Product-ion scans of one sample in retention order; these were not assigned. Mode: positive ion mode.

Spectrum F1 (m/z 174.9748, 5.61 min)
Major (20-100%): m/z 174.9730,156.9668
Minor (0-20%): m/z 139.9521,150.0520

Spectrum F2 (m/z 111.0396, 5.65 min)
Major (20-100%): m/z 97.0284,88.0246
Minor (0-20%): m/z 106.0333,79.0195,109.0358,91.0279,87.0040,100.0320,91.0940

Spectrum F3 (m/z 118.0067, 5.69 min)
Major (20-100%): m/z 97.5340
Minor (0-20%): m/z 93.4218

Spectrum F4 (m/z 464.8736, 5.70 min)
Major (20-100%): m/z 464.8734,410.8433,446.8738,331.3522,350.8810,398.8591,436.4776,399.3553,356.8137,260.9147,290.8923,415.8316,438.9471,292.9041,378.8470,273.8539,423.8322,324.3459,394.8225,458.8255,282.8437,284.8921

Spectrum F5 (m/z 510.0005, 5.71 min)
Major (20-100%): m/z 507.4921,498.4875,454.8038,436.7839,413.4455,508.0005,438.8188,494.8086,493.4758,434.8305,498.0517,380.8788,477.2975,370.8836,372.8116,90.9769,506.7714
Minor (0-20%): m/z 498.9984,236.9648,486.1285,454.9314,245.9360

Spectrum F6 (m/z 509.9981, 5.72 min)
Major (20-100%): m/z 507.4897,442.4813,371.7741,394.8257,263.0068,498.5039,498.9852,454.9218,455.7996,484.7815,495.3091,452.0051,413.8936,498.6629
Minor (0-20%): m/z 161.1284,507.9965,395.4734,223.8991,452.7858,433.1441,424.8327,455.8398

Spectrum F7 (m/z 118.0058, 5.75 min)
Major (20-100%): m/z 112.3339

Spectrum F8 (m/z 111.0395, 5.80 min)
Major (20-100%): m/z 97.0308,89.0255,109.0381,79.0188
Minor (0-20%): m/z 108.0135

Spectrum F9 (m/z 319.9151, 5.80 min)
Major (20-100%): m/z 290.8986,241.9390,232.9333,218.0885,269.9171,206.8822,248.9359,274.9256,298.8875,290.9608,181.0360,318.1299,282.9122
Minor (0-20%): m/z 270.0032,200.7817

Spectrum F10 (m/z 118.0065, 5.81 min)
Major (20-100%): m/z 82.0215,100.0235

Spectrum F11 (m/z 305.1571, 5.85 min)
Major (20-100%): m/z 305.1561
Minor (0-20%): m/z 243.8712,289.1461,272.9176,163.8808

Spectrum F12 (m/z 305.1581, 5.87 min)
Major (20-100%): m/z 305.1553
Minor (0-20%): m/z 216.9227,243.2278,274.9272,217.1498,234.8586,276.8914,300.9310,302.6763,102.0524

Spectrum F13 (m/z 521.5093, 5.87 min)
Major (20-100%): m/z 498.4947,498.9890,482.3023,404.4745,426.8454,507.4865,486.4615,150.9654,451.4733
Minor (0-20%): m/z 352.3911,381.4131,499.8712,351.4052,510.0106,310.9103,472.1480,516.5046,293.8210,453.9446,511.0023,480.4689,185.9386

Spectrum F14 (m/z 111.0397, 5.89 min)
Major (20-100%): m/z 88.0221,79.0169
Minor (0-20%): m/z 91.0294,97.0260,92.0407,109.0399,88.0560

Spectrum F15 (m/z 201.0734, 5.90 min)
Major (20-100%): m/z 201.0741,164.9805,155.0856
Minor (0-20%): m/z 176.9737,178.0571

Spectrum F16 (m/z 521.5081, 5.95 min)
Major (20-100%): m/z 507.4952,498.4970,431.9514,484.7913,489.5097,382.8007,287.3572,155.0197,117.9977,253.1571,310.8963,380.8294,451.4884,394.8776,337.8720
Minor (0-20%): m/z 361.1450,476.3213,304.8835,346.3341,497.4562,500.7692,516.9872

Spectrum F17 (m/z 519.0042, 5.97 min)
Major (20-100%): m/z 507.4988,498.4974,507.9974,498.9924,414.2852,366.8642,231.8960,321.9292,503.0630,501.2124,516.5103,404.8713,454.9424,502.3392,192.0283,391.0275,508.0381,469.3106,517.2906
Minor (0-20%): m/z 252.8705,473.8542,288.8942

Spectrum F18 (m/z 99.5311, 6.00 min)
Major (20-100%): m/z 97.0285,88.0246,79.0178
Minor (0-20%): m/z 97.0076,80.9912,93.1009

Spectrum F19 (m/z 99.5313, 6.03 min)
Major (20-100%): m/z 88.0239,97.0293,79.0180
Minor (0-20%): m/z 91.0275,78.9976,97.0067,90.8979

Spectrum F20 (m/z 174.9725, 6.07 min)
Major (20-100%): m/z 174.9765
Minor (0-20%): m/z 139.9609,172.9674,156.9708,106.9593

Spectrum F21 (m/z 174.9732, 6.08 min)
Major (20-100%): m/z 174.9726
Minor (0-20%): m/z 156.9768,157.9591

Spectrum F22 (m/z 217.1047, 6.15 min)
Major (20-100%): m/z 217.1043
Minor (0-20%): m/z 172.9452,200.9305,189.0446,174.0135,192.9795,177.1111,177.0727

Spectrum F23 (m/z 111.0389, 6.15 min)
Major (20-100%): m/z 88.0221,97.0258,79.0181

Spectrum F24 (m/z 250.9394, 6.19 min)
Major (20-100%): m/z 250.9378,248.9463,182.9498,234.9496,134.9412,158.9308,194.9185,221.9221,198.9276,216.9355
Minor (0-20%): m/z 249.1769,222.9408,209.9503,176.8997,232.9200,144.8859

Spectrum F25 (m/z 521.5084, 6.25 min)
Major (20-100%): m/z 507.5058,498.4911,511.9877,314.3812,491.1369,499.1039,247.9316,436.8575,474.3029,175.9836,283.8984,507.9821,464.8383,368.8704,305.3771,516.5580,500.9077,336.8552,455.9358,401.7899,459.9990,280.9657

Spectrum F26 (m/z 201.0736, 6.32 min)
Major (20-100%): m/z 201.0746
Minor (0-20%): m/z 84.9269,184.2173

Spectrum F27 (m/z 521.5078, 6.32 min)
Major (20-100%): m/z 507.5061,301.9005,428.8334,331.8842,229.9270,299.9236,505.7932,517.0247,442.8271,228.9100,329.8759,368.8738,312.8423,342.9167,445.4914,150.9709,382.8163,366.8651,503.0182,504.8336,519.5312,476.8885

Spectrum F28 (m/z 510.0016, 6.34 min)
Major (20-100%): m/z 507.4978,510.0082,360.9551,507.9995,442.9872,396.0082,436.7771,238.8768,507.8330,393.8516,246.9139,489.1492,370.7902,418.7997,462.9918,507.3161,321.8435
Minor (0-20%): m/z 160.0259,451.4734,168.0672,180.0547,346.9118

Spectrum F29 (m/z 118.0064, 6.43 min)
Major (20-100%): m/z 82.0059,106.8196

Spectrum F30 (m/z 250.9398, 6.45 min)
Major (20-100%): m/z 250.9424,230.9297,241.9290,214.9258,225.9052,235.0406
Minor (0-20%): m/z 228.9585,183.1347,184.8856,117.9967,222.9230,239.9325,249.1332,240.9344,209.9522,232.9294,152.0759

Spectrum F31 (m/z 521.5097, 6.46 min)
Major (20-100%): m/z 507.4988,498.4954,362.8717,227.8971,392.8217,455.9108,474.8197,445.8479,349.8978,451.2020,484.8224,435.8305,463.7971,499.0839,310.9073,490.5007,388.8543,510.0152,249.8977,330.9628,362.9432,474.8922

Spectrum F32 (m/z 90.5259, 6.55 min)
Major (20-100%): m/z 88.0218,79.0180,90.5282,79.5173
Minor (0-20%): m/z 75.8915

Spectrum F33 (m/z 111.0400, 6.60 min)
Major (20-100%): m/z 88.0219
Minor (0-20%): m/z 79.0174

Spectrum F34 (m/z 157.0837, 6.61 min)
Major (20-100%): m/z 157.0821,115.9651,142.9828
Minor (0-20%): m/z 102.9708

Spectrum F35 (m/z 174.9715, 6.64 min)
Major (20-100%): m/z 116.0743,162.8501

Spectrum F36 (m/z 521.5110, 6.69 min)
Major (20-100%): m/z 507.5037,498.4914,507.9977,168.9775,436.8552,510.7946,503.2061,488.8207,295.3368,344.9319,496.8008,252.9492,498.9937,454.9361,256.9574,359.8662
Minor (0-20%): m/z 235.0520,379.8890,267.1330,392.8089,516.5072,500.8220

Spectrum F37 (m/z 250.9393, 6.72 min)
Major (20-100%): m/z 250.9364,216.9220

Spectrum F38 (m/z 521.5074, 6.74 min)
Major (20-100%): m/z 498.4866,507.5028,418.8457,406.8574,506.8159,495.0020,509.9905,454.9314,467.7714,510.5263,422.8307,491.8554,412.8223,267.9603,217.9525,410.3017,474.8141,452.8043,502.3076,404.8086,389.9499,254.9666

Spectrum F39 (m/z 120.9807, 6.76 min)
Major (20-100%): m/z 84.9596,120.9790,102.9700
Minor (0-20%): m/z 103.9522

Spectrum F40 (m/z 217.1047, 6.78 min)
Major (20-100%): m/z 217.1051,192.9522
Minor (0-20%): m/z 136.0861,171.0311,174.9748,135.8940

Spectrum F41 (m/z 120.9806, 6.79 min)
Major (20-100%): m/z 102.9699,84.9606,82.0207,120.9812
Minor (0-20%): m/z 102.0160

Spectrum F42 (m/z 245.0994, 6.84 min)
Major (20-100%): m/z 245.0988,212.1560,86.0022,213.9218,124.0787
Minor (0-20%): m/z 203.9579,212.9469

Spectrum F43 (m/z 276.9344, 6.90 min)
Major (20-100%): m/z 276.9367,266.9492,231.9308,258.9064,224.9051,214.9189,275.1106,195.9074,248.9348,274.9287,260.9154,241.9124
Minor (0-20%): m/z 251.0863,259.1178,267.7226,251.2107,253.3066

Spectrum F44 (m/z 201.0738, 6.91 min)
Major (20-100%): m/z 201.0753
Minor (0-20%): m/z 94.8934,126.9226

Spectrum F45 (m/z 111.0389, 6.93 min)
Major (20-100%): m/z 88.0232,100.0330,92.9870,88.0036,99.0142
Minor (0-20%): m/z 101.1362,79.0149,89.9302

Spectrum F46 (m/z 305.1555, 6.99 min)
Major (20-100%): m/z 305.1544
Minor (0-20%): m/z 270.9217,279.8801,303.1701,284.9479,290.9001,236.0391,111.9510

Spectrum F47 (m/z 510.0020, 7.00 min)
Major (20-100%): m/z 507.5017,407.8547,395.4752,489.8065,412.4504,492.8448,306.8730,434.8590,432.3076,436.7820,507.9999
Minor (0-20%): m/z 507.8081,498.9929,445.9783,498.4835,433.9444,454.7697,506.8153,451.9349,217.9627,437.7700,482.8220

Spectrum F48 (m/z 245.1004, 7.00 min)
Major (20-100%): m/z 245.1001,169.0200,230.9279
Minor (0-20%): m/z 163.0814,221.1523,240.9412,124.1196,176.1223,207.9344,212.9249,213.0061

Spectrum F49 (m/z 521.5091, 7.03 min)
Major (20-100%): m/z 507.5018,498.4892,95.0089,356.8837
Minor (0-20%): m/z 507.9868,291.9033,406.9854,349.8922,453.9434,419.8277,248.9275,463.8429,332.8964,434.3333,518.9991,313.0407,494.8931,513.2351,410.8207,171.0116,454.9255,231.9087

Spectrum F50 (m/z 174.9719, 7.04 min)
Major (20-100%): m/z 174.9722,163.9515,156.9536

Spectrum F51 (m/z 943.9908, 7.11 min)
Major (20-100%): m/z 943.9956
Minor (0-20%): m/z 682.6909,780.7300,661.3593,884.2439,842.4897,672.7023,821.6615,504.2690,654.8915,136.9203,745.0445,877.9305,829.6543,768.9147,846.5983,849.6190,670.7053,875.6140,857.6071,223.1551,687.1971

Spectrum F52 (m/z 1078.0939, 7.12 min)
Major (20-100%): m/z 157.0834
Minor (0-20%): m/z 878.8362,812.1091,233.0675,997.5950,999.0352,274.2030,661.3979,641.8867,997.0585,1010.0436,362.1224,275.8988

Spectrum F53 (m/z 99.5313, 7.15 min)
Major (20-100%): m/z 79.0182,97.0289,88.0253,91.0313

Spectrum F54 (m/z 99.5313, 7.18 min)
Major (20-100%): m/z 88.0231,79.0184,88.5234
Minor (0-20%): m/z 81.5199,77.6168

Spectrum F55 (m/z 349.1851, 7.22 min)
Major (20-100%): m/z 349.1882,313.8835,305.3813,345.8509,253.9149,203.9193,331.8905,332.3057,331.3096
Minor (0-20%): m/z 309.1261,113.1003,330.8587,274.0915,142.0045,218.8787

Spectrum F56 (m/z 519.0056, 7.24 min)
Major (20-100%): m/z 507.4959,489.4894,505.8079,507.9935,364.3427,375.0255,456.8061,482.0075
Minor (0-20%): m/z 369.9809,499.2168,263.9091,247.9103,451.8259,519.0109,507.6609,442.8481,423.7699,455.7925,498.8096,277.2238,278.0613,361.3742

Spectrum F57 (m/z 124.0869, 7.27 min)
Major (20-100%): m/z 124.0854
Minor (0-20%): m/z 88.9543,112.0726,87.8903

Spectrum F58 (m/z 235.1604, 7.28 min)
Major (20-100%): m/z 221.1531,212.1488,146.0953,219.0612
Minor (0-20%): m/z 175.0583,196.1820,114.8966

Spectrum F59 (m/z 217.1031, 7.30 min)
Major (20-100%): m/z 217.1057,200.9245
Minor (0-20%): m/z 175.1066,176.0969,157.0849,137.9181

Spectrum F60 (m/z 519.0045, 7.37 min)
Major (20-100%): m/z 507.4944,516.4999,498.5056,517.3711,480.4698,471.8494,507.5389,489.5688,398.8372,498.5517
Minor (0-20%): m/z 472.8105,79.9087,381.4156,186.7932,215.0983,316.9194,341.1677,344.7672,321.8389

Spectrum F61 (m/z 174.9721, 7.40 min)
Major (20-100%): m/z 174.9748,116.0052
Minor (0-20%): m/z 151.9526,133.1649

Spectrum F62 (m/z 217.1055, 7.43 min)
Major (20-100%): m/z 217.1021,105.0373
Minor (0-20%): m/z 200.9265,170.8194,176.2275,204.0084

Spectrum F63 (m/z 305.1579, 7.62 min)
Major (20-100%): m/z 305.1575
Minor (0-20%): m/z 289.9070,211.0651,239.9232,286.9193,303.2412,125.0434,177.9214,295.2488

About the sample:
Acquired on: maXis
Run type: blank
Method: C18 reverse phase, ESI positive, maXis
Project: Shiseido skin samples
Accession: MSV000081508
